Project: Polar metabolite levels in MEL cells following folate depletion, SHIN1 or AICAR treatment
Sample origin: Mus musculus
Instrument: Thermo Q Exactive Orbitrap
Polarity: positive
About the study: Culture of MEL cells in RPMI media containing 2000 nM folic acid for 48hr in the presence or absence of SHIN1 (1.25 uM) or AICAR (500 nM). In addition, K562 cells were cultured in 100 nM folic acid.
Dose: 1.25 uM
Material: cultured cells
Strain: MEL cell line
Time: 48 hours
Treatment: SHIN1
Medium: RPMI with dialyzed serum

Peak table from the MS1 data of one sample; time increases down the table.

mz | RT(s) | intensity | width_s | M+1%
389.112 | 106 | 3.2e5 | 4 | -
83.066 | 106 | 3.0e5 | 9 | -
92.733 | 106 | 2.9e5 | 14 | -
510.035 | 106 | 2.5e5 | 6 | -
512.416 | 106 | 2.4e5 | 16 | 20
377.326 | 106 | 2.3e5 | 4 | -
546.401 | 106 | 2.2e5 | 11 | 31
415.325 | 106 | 2.0e5 | 4 | -
494.348 | 106 | 1.8e5 | 7 | -
336.311 | 106 | 2.6e5 | 10 | -
461.297 | 106 | 2.2e5 | 7 | -
743.578 | 108 | 1.1e6 | 20 | -
801.620 | 108 | 9.6e5 | 30 | -
717.561 | 108 | 9.2e5 | 22 | -
717.528 | 108 | 7.7e5 | 20 | -
740.559 | 108 | 5.7e5 | 19 | -
413.266 | 108 | 4.1e5 | 11 | -
502.375 | 108 | 2.7e5 | 11 | -
368.316 | 108 | 2.3e5 | 4 | -
376.284 | 108 | 2.0e5 | 7 | -
291.194 | 108 | 2.0e5 | 10 | -
434.384 | 108 | 1.0e6 | 13 | 26
297.082 | 108 | 3.7e5 | 14 | 12
797.624 | 109 | 1.4e6 | 25 | -
775.603 | 109 | 1.4e6 | 37 | -
399.251 | 109 | 1.1e6 | 10 | -
259.154 | 109 | 9.8e5 | 12 | -
728.558 | 109 | 8.4e5 | 59 | -
760.656 | 109 | 8.2e5 | 13 | -
352.321 | 109 | 7.7e5 | 14 | 33
822.635 | 109 | 7.1e5 | 19 | -
691.510 | 109 | 6.6e5 | 27 | -
335.011 | 109 | 6.3e5 | 6 | -
345.185 | 109 | 4.8e5 | 9 | -
419.373 | 109 | 4.8e5 | 13 | -
406.353 | 109 | 4.1e5 | 14 | 42
434.313 | 109 | 4.1e5 | 10 | -
538.012 | 109 | 3.9e5 | 4 | -
84.731 | 109 | 3.7e5 | 9 | -
414.323 | 109 | 3.6e5 | 11 | -
439.340 | 109 | 3.5e5 | 12 | -
317.305 | 109 | 2.9e5 | 6 | -
340.348 | 109 | 2.8e5 | 16 | -
458.348 | 109 | 2.8e5 | 13 | -
277.200 | 109 | 2.4e5 | 4 | -
527.662 | 109 | 2.2e5 | 3 | -
296.258 | 109 | 2.1e5 | 4 | -
720.552 | 110 | 1.6e6 | 32 | 52
708.545 | 110 | 1.5e6 | 25 | -
726.543 | 110 | 1.3e6 | 26 | -
336.326 | 110 | 1.2e6 | 14 | 24
798.600 | 110 | 1.0e6 | 23 | -
223.064 | 110 | 7.8e5 | 12 | -
409.281 | 110 | 6.4e5 | 12 | 19
691.546 | 110 | 6.3e5 | 22 | -
332.119 | 110 | 2.6e5 | 4 | -
82.843 | 110 | 2.6e5 | 10 | -
372.347 | 110 | 2.4e5 | 4 | -
538.387 | 110 | 2.4e5 | 16 | -
466.175 | 110 | 2.3e5 | 6 | -
292.285 | 110 | 2.2e5 | 3 | -
489.315 | 110 | 2.1e5 | 3 | -
414.215 | 110 | 2.0e5 | 6 | -
277.179 | 110 | 1.9e5 | 4 | -
413.324 | 111 | 8.1e5 | 13 | -
800.616 | 112 | 1.7e6 | 33 | -
421.317 | 112 | 1.5e6 | 14 | 32
87.511 | 112 | 1.4e6 | 30 | -
748.578 | 112 | 1.4e6 | 30 | -
392.255 | 112 | 1.1e6 | 12 | -
701.559 | 112 | 1.0e6 | 27 | -
82.956 | 112 | 8.7e5 | 10 | -
736.576 | 112 | 8.2e5 | 40 | -
87.509 | 112 | 7.1e5 | 32 | -
415.212 | 112 | 6.9e5 | 10 | 31
380.337 | 112 | 6.3e5 | 16 | 9
393.265 | 112 | 6.3e5 | 10 | -
79.841 | 112 | 5.8e5 | 17 | -
249.185 | 112 | 5.3e5 | 10 | -
780.589 | 112 | 4.9e5 | 10 | -
484.191 | 112 | 4.3e5 | 7 | -
363.311 | 112 | 4.2e5 | 13 | -
83.067 | 112 | 4.0e5 | 7 | -
75.389 | 112 | 3.6e5 | 12 | -
370.296 | 112 | 3.1e5 | 13 | -
78.391 | 112 | 3.0e5 | 7 | -
358.368 | 112 | 2.9e5 | 16 | -
547.359 | 112 | 2.8e5 | 17 | -
87.622 | 112 | 2.5e5 | 10 | -
310.310 | 112 | 2.0e5 | 10 | -
437.403 | 112 | 2.0e5 | 11 | -
353.305 | 112 | 2.0e5 | 9 | -
315.175 | 112 | 1.9e5 | 9 | -
322.186 | 112 | 1.9e5 | 7 | -
330.264 | 112 | 1.8e5 | 4 | -
304.175 | 112 | 1.3e6 | 9 | 18
305.159 | 112 | 4.8e5 | 7 | -
387.194 | 112 | 4.0e5 | 13 | -
299.162 | 112 | 3.0e5 | 7 | -
393.308 | 112 | 2.2e5 | 12 | -
